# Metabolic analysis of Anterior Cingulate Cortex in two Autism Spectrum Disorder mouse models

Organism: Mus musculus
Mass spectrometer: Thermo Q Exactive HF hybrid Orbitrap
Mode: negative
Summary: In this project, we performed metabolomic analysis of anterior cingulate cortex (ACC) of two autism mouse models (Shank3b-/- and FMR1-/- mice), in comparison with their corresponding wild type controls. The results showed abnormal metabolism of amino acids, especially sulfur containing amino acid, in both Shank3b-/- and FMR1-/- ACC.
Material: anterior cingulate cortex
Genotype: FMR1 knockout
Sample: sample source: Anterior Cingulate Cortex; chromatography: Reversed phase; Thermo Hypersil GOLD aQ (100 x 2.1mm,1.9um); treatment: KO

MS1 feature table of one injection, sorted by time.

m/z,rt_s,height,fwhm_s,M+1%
159.0111,9,2.0e5,7,4
101.0055,9,1.4e5,7,-
175.0061,9,9.9e4,3,-
173.0267,9,9.7e4,10,-
105.0197,10,1.2e5,7,-
220.8995,10,1.1e5,1,-
160.8931,11,4.2e5,2,-
116.9289,11,1.1e6,3,-
115.9211,11,7.5e5,3,-
145.0318,11,2.1e5,4,-
177.0218,11,1.5e5,3,-
132.9239,11,1.1e5,3,-
117.9291,11,1.1e5,4,-
162.8939,12,1.0e6,2,-
156.8953,12,6.6e5,3,-
158.8936,12,3.5e5,2,-
141.0174,12,2.6e5,1,-
101.0611,20,3.0e5,4,-
116.9289,25,7.9e5,1,-
115.9211,25,6.4e5,1,-
162.8939,25,3.9e5,1,-
101.0611,25,3.7e5,5,-
160.8931,25,2.6e5,1,-
159.8943,25,2.4e5,1,-
156.8952,25,2.2e5,2,-
164.8959,25,1.4e5,2,-
161.8945,25,1.3e5,2,-
158.8936,25,1.3e5,2,-
141.0176,25,1.1e5,1,-
101.0611,30,3.2e5,3,-
149.0099,30,1.9e5,24,-
118.9248,31,6.0e5,2,-
218.0317,31,4.5e5,2,-
221.0248,31,4.3e5,2,-
219.0281,31,3.7e5,2,-
200.8595,31,3.6e5,2,-
141.9291,31,3.3e5,4,-
217.0354,31,2.3e5,2,-
143.9256,31,1.4e5,4,-
303.2342,31,1.2e5,2,-
176.9506,31,7.5e5,1,-
106.9189,31,6.7e5,2,-
222.9555,31,5.5e5,1,-
218.9586,31,5.2e5,1,-
207.9528,31,3.5e5,5,-
279.8327,31,2.9e5,2,-
273.8343,31,2.5e5,2,-
213.9089,31,1.9e5,2,-
113.9267,32,8.4e5,2,-
100.9263,32,4.8e5,5,-
345.8813,32,4.7e5,1,-
117.9195,32,4.0e5,4,-
179.0147,32,1.4e5,2,-
101.9245,32,1.2e5,4,-
159.9396,33,8.7e5,11,-
184.8962,33,1.7e5,9,-
210.9220,33,1.7e5,3,-
156.9450,33,1.2e5,5,-
469.8850,33,1.1e5,3,-
149.9193,33,9.6e4,4,-
165.8879,33,9.3e4,2,-
233.8678,33,1.0e6,4,-
117.9291,33,8.9e5,12,-
232.8700,33,4.6e5,4,-
229.9304,33,4.0e5,30,-
115.0768,33,3.0e5,37,-
217.0035,33,3.0e5,35,-
433.8870,33,2.9e5,3,-
162.9314,33,2.3e5,11,-
169.9092,33,1.9e5,14,-
353.9441,33,1.9e5,5,-
434.8852,33,1.8e5,4,-
167.9300,33,1.8e5,11,-
272.9393,33,1.3e5,5,-
451.8974,33,1.2e5,5,-
213.9090,33,1.1e5,5,-
470.8829,33,1.1e5,4,-
435.8830,33,1.1e5,3,-
188.8802,33,9.8e4,4,-
257.9256,34,1.1e5,31,-
276.8339,34,9.5e4,7,-
116.9513,35,1.0e5,7,-
235.9122,37,2.6e5,4,-
234.9148,37,1.6e5,4,-
146.0252,38,8.6e5,23,-
235.9071,40,3.1e5,8,-
234.9100,40,1.9e5,11,-
236.0352,40,1.7e5,2,-
235.0369,40,9.8e4,2,-
116.9318,40,9.3e4,1,-
235.9111,41,2.8e5,1,-
236.0427,41,2.5e5,3,-
234.9137,41,1.7e5,1,-
235.0445,41,1.5e5,3,-
129.0925,43,2.4e5,38,-
135.0456,44,9.4e4,34,-
171.0205,45,2.3e5,34,-
236.0407,45,2.7e5,2,-
143.1082,45,2.1e5,36,-
235.0429,45,1.6e5,3,-
234.9147,45,1.3e5,4,-
127.0017,45,1.0e5,33,-
255.2277,46,1.4e5,3,-
121.0299,46,6.8e5,16,-
204.0306,46,5.4e5,35,-
235.9056,47,2.2e5,4,-
234.9901,48,1.3e5,17,-
282.2526,48,1.6e5,33,-
253.2180,49,1.0e5,33,-
269.2492,49,2.2e5,33,-
223.0830,49,1.3e5,32,-
280.2370,49,1.3e5,32,-
121.0299,49,6.5e5,1,9
236.0389,49,2.8e5,4,-
121.0299,50,6.6e5,2,-
255.2276,51,1.4e5,4,-
235.9121,51,2.0e5,5,-
234.9145,51,1.3e5,5,-
200.1742,52,9.9e4,33,-
236.0366,54,2.5e5,3,-
229.0260,54,1.7e5,35,-
235.0383,54,1.5e5,3,-
279.2335,54,6.3e5,35,-
236.0401,54,2.7e5,16,-
129.0562,55,2.4e5,34,9
171.1396,55,1.7e5,36,-
235.0417,55,1.6e5,14,-
297.2443,56,9.8e4,29,-
236.0362,57,2.1e5,3,-
235.0379,57,1.3e5,3,-
281.2492,58,7.8e5,703,-
201.0259,58,6.8e5,29,-
203.0235,58,1.1e5,26,-
255.2275,60,1.4e5,5,-
330.6053,60,1.0e5,4,31
116.9056,60,9.7e4,1,-
235.9116,61,2.3e5,5,-
234.9142,61,1.3e5,5,-
185.1550,61,1.1e5,34,-
117.9291,62,7.1e5,17,-
121.0299,62,6.5e5,47,-
124.0408,62,2.2e5,31,-
287.9950,62,2.1e5,34,16
235.9061,62,2.5e5,2,-
376.9797,62,1.6e5,4,-
234.9087,62,1.5e5,2,-
116.9056,62,1.3e5,5,-
266.0840,62,9.4e4,4,-
320.0631,62,8.0e5,4,14
302.0525,62,5.9e5,5,15
240.0518,62,2.2e5,4,11
110.0251,62,1.1e5,5,-
116.9319,62,9.5e4,2,-
432.1267,62,9.3e4,3,-
118.9246,63,2.7e5,33,-
236.0437,63,1.4e5,4,-
114.9345,63,4.1e5,17,-
118.9273,63,2.2e5,23,-
239.9133,63,2.0e5,3,-
217.8544,63,1.8e5,3,-
240.8713,63,1.4e5,4,-
238.9133,64,1.0e6,3,-
117.9291,64,1.0e6,5,8
216.8543,64,9.0e5,3,-
195.9061,64,2.6e5,3,-
237.9169,64,2.4e5,3,-
316.8909,64,2.3e5,2,31
240.9093,64,2.0e5,3,-
236.0363,64,1.9e5,5,-
390.1163,64,1.7e5,5,-
419.0249,64,1.6e5,3,-
376.1008,64,1.3e5,4,-
285.8885,64,1.2e5,33,-
422.0885,64,1.2e5,4,-
237.8717,64,1.0e5,2,-
394.9092,65,7.9e5,4,-
404.1321,65,4.6e5,5,15
360.9715,65,4.2e5,4,-
325.0661,65,3.9e5,4,-
396.9039,65,2.8e5,3,-
455.9288,65,2.8e5,3,-
359.0039,65,1.7e5,3,-
232.9758,65,1.3e5,23,-
454.9308,65,1.1e5,3,-
540.8394,65,9.9e4,3,-
269.2126,65,9.4e4,33,-
541.8372,65,9.3e4,2,-
202.9500,65,1.0e6,4,-
362.8810,65,8.3e5,4,-
551.0313,65,8.0e5,4,-
552.0298,65,7.5e5,4,53
308.9788,65,7.4e5,5,-
328.9433,65,7.2e5,3,-
329.9407,65,6.1e5,4,-
211.0016,65,5.4e5,7,-
353.0054,65,5.2e5,4,-
320.9789,65,4.9e5,5,-
525.0188,65,4.6e5,4,-
293.9432,65,4.1e5,4,-
380.0161,65,3.7e5,5,-
497.0667,65,3.6e5,4,-
159.9581,65,3.6e5,4,-
161.9361,65,3.3e5,19,-
247.4386,65,3.3e5,3,-
289.0684,65,3.0e5,3,-
424.8980,65,3.0e5,3,-
107.9267,65,2.9e5,4,-
292.9453,65,2.8e5,4,-
423.9003,65,2.7e5,3,-
330.9383,65,2.7e5,4,-
106.9288,65,2.6e5,5,-
631.0580,65,2.6e5,5,-
175.9529,65,2.3e5,4,-
106.9189,65,2.3e5,4,-
279.9376,65,2.3e5,4,-
271.0578,65,1.9e5,4,-
276.3960,65,1.9e5,2,-
275.3988,65,1.8e5,2,-
132.9445,65,1.7e5,4,-
312.9538,65,1.6e5,4,-
645.0739,65,1.5e5,4,-
162.9350,65,1.5e5,3,-
607.9496,65,1.5e5,2,-
118.9450,65,1.4e5,4,-
226.0362,65,1.4e5,3,-
156.9451,65,1.3e5,4,-
130.9652,65,1.3e5,3,-
280.9354,65,1.2e5,3,-
349.8626,65,1.2e5,3,-
236.9354,65,1.1e5,3,-
425.8951,65,1.0e5,2,-
108.9242,65,1.0e5,3,-
241.0835,65,9.6e4,3,-
445.8819,65,9.4e4,3,-
438.9674,66,6.8e5,4,-
494.8875,66,6.0e5,4,-
587.9352,66,4.9e5,4,51
579.0283,66,4.3e5,5,25
586.9367,66,3.8e5,4,-
204.9455,66,3.7e5,5,-
216.0201,66,3.5e5,3,-
656.6583,66,3.2e5,3,-
273.0023,66,3.1e5,3,-
160.9394,66,2.8e5,3,-
595.1536,66,2.5e5,3,-
234.9400,66,2.2e5,4,-
372.9716,66,1.9e5,3,-
567.0676,66,1.5e5,3,-
217.9637,66,1.4e5,3,-
381.9594,67,1.1e6,3,-
290.9457,67,1.1e6,3,-
380.9619,67,8.4e5,3,-
344.9073,67,8.0e5,3,-
523.0360,67,7.5e5,3,-
440.9635,67,7.0e5,3,-
524.0345,67,5.4e5,3,-
332.0069,67,5.3e5,3,-
277.9485,67,4.3e5,3,-
331.0090,67,4.0e5,4,-
362.9512,67,3.7e5,3,-
191.0708,67,3.2e5,4,-
100.9339,67,2.6e5,3,-
328.9291,67,2.4e5,5,-
196.9764,67,2.1e5,3,-
266.9466,67,1.8e5,3,-
140.9655,67,1.2e5,3,-
318.9749,67,9.8e5,2,-
249.9534,67,9.5e5,4,-
289.9823,67,7.7e5,4,-
317.9774,67,7.2e5,3,-
218.0159,67,7.1e5,2,-
271.9722,67,6.1e5,3,-
247.0576,67,5.5e5,4,-
257.0785,67,5.3e5,4,-
373.0560,67,4.7e5,3,-
457.9768,67,4.7e5,3,-
306.9407,67,3.9e5,3,-
229.0471,67,3.6e5,4,-
405.0097,67,3.4e5,3,-
304.0615,67,3.2e5,4,-
248.9553,67,3.2e5,3,-
521.9839,67,2.6e5,4,-
336.0167,67,2.5e5,3,-
578.9026,67,2.4e5,3,-
328.9179,67,2.4e5,4,-
211.9661,67,2.4e5,3,-
192.0186,67,2.4e5,3,-
338.0673,67,2.3e5,3,-
506.9700,67,2.2e5,3,-
318.0949,67,2.0e5,4,-
243.0629,67,1.8e5,3,-
236.0238,67,1.8e5,4,-
577.9041,67,1.2e5,3,-
346.9124,68,9.5e5,3,-
434.0713,68,3.8e5,3,-
311.0030,68,3.5e5,5,-
272.0006,68,3.4e5,4,-
462.0677,68,2.4e5,3,-
175.0384,69,9.7e5,5,-
213.9088,69,9.4e5,4,-
379.9775,69,8.6e5,2,-
241.0601,69,7.5e5,3,-
393.9932,69,7.5e5,3,-
330.0451,69,7.3e5,3,-
197.8955,69,7.1e5,3,-
617.1094,69,4.5e5,3,-
207.0149,69,4.0e5,3,-
297.0713,69,3.9e5,4,-
174.8472,69,3.2e5,4,-
173.2396,69,3.0e5,3,-
212.9109,69,2.6e5,3,-
288.9503,70,1.1e6,3,-
378.0130,70,1.1e6,3,-
112.0408,70,9.0e5,5,-
348.9714,70,8.6e5,4,-
337.0426,70,7.6e5,3,-
476.9596,70,7.3e5,2,-
140.9770,70,7.3e5,4,-
285.9277,70,6.4e5,4,-
241.0126,70,6.0e5,5,-
364.9456,70,5.8e5,3,-
363.9827,70,5.5e5,4,-
336.0015,70,5.2e5,3,-
196.0231,70,4.9e5,5,-
256.0446,70,4.5e5,5,-
203.0679,70,2.8e5,3,-
345.0349,71,9.1e5,3,-
309.0476,71,8.9e5,3,-
273.0388,71,8.8e5,4,-
477.9079,71,7.5e5,4,-
214.0339,71,6.8e5,4,-
368.0600,71,6.7e5,4,-
295.0320,71,6.4e5,3,-
447.0635,71,6.3e5,5,-
131.0354,71,2.3e5,7,-
289.9459,71,1.1e6,6,-
156.9258,71,9.7e5,4,-
461.9036,71,9.6e5,5,-
357.9183,71,9.6e5,3,-
613.1415,71,9.0e5,4,-
174.0481,71,8.8e5,7,-
224.9251,71,8.0e5,4,-
337.0123,71,7.9e5,4,-
219.9790,71,7.9e5,5,-
331.0559,71,7.7e5,4,-
160.0620,71,7.4e5,4,-
228.0496,71,7.3e5,4,-
277.0337,71,7.2e5,4,-
209.0307,71,6.8e5,5,-
405.0506,71,6.5e5,4,-
319.9354,71,6.3e5,4,-
463.0380,71,4.8e5,4,-
611.1460,71,4.3e5,4,-
222.0155,71,4.2e5,7,-
414.9615,71,4.0e5,5,-
133.0277,71,3.8e5,3,-
377.8939,71,3.7e5,4,-
274.8878,71,3.5e5,4,-
165.0409,72,1.1e6,6,-
241.9609,72,1.0e6,4,-
189.9894,72,9.9e5,4,-
302.9833,72,8.8e5,4,-
395.8742,72,8.5e5,4,-
422.9124,72,8.0e5,4,-
108.9023,72,7.5e5,4,-
315.0254,72,7.2e5,4,-
428.9762,72,6.7e5,4,-
422.9421,72,5.8e5,4,-
105.0197,72,4.1e5,4,-
101.0248,72,3.9e5,6,-
368.9824,72,3.6e5,4,-
301.0096,72,3.6e5,4,-
117.0197,72,3.4e5,7,-
603.0046,72,3.2e5,4,-
118.9699,72,3.1e5,4,-
154.0126,72,3.0e5,5,-
195.0515,72,2.9e5,4,-
127.0153,72,2.6e5,466,-
433.9756,73,1.1e6,4,-
273.0007,73,9.6e5,4,-
265.0210,73,8.7e5,5,-
125.0072,73,8.4e5,4,-
418.0018,73,7.7e5,4,-
480.8713,73,7.5e5,4,-
116.9729,73,7.1e5,5,-
346.9732,73,6.1e5,4,-
298.0245,73,6.0e5,5,-
132.0594,73,5.4e5,6,-
161.9944,73,5.0e5,4,-
316.9833,73,4.6e5,4,-
132.9468,73,4.4e5,4,-
388.9580,73,4.2e5,6,-
125.0048,73,4.0e5,4,-
300.0822,73,3.3e5,4,-
106.9813,73,2.8e5,5,-
330.0721,73,2.7e5,3,-
113.0361,73,2.5e5,3,-
124.9919,74,8.0e5,3,-
251.0326,74,7.9e5,3,-
272.0868,74,7.1e5,3,-
